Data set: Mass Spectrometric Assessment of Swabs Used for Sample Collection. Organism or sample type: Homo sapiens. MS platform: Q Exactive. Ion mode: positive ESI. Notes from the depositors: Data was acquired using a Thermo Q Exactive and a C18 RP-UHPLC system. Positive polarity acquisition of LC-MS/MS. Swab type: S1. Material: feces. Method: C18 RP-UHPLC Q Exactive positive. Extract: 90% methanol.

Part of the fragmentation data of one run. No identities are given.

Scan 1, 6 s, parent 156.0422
Peak	mz	relative abundance
1	156.0423	100
2	113.9638	91
3	72.9374	65
4	131.9743	52
5	90.9479	19
6	74.0966	17
7	132.9588	12
8	130.0631	12

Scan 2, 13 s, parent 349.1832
Peak	mz	relative abundance
1	349.1844	100
2	180.8943	25
3	90.9766	15
4	164.9204	7
5	196.8690	5
6	212.8439	5
7	73.9052	3
8	59.9162	3
9	50.0403	3

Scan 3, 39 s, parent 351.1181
Peak	mz	relative abundance
1	261.1309	100
2	351.1188	60
3	262.1365	6
4	136.0755	4
5	84.0446	3

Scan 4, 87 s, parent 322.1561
Peak	mz	relative abundance
1	303.1413	100
2	304.1449	24
3	322.1550	15

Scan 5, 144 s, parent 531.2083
Peak	mz	relative abundance
1	437.2362	100
2	467.2479	14
3	531.2106	11
4	438.2394	9

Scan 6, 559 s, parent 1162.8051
Peak	mz	relative abundance
1	227.2009	100
2	199.1699	16
3	255.2323	14
4	89.0599	8
5	228.2041	6
6	283.2639	4
7	171.1382	4
8	95.0857	4
9	57.0704	3
10	91.0541	3

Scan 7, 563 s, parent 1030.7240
Peak	mz	relative abundance
1	227.2009	100
2	199.1694	21
3	255.2319	10
4	171.1381	9
5	283.2635	7
6	285.2066	5
7	228.2044	5
8	89.0598	4
9	199.1332	4
10	57.0703	4
11	95.0857	3

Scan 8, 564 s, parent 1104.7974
Peak	mz	relative abundance
1	227.2008	100
2	199.1694	12
3	255.2319	11
4	228.2041	6
5	57.0704	4
6	89.0598	3

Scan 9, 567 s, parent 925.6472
Peak	mz	relative abundance
1	227.2009	100
2	171.1377	26
3	283.2641	23
4	285.2064	13
5	228.2048	12
6	199.1697	12
7	255.2323	5
8	81.0699	4
9	788.0615	3
10	57.0702	3
11	131.0861	3

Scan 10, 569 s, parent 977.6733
Peak	mz	relative abundance
1	227.2005	100
2	228.2043	79
3	977.6686	51
4	229.2074	35
5	89.0598	10
6	949.8853	6
7	91.9315	6
8	230.2090	5
9	255.2349	5
10	653.6472	5
11	57.0703	4
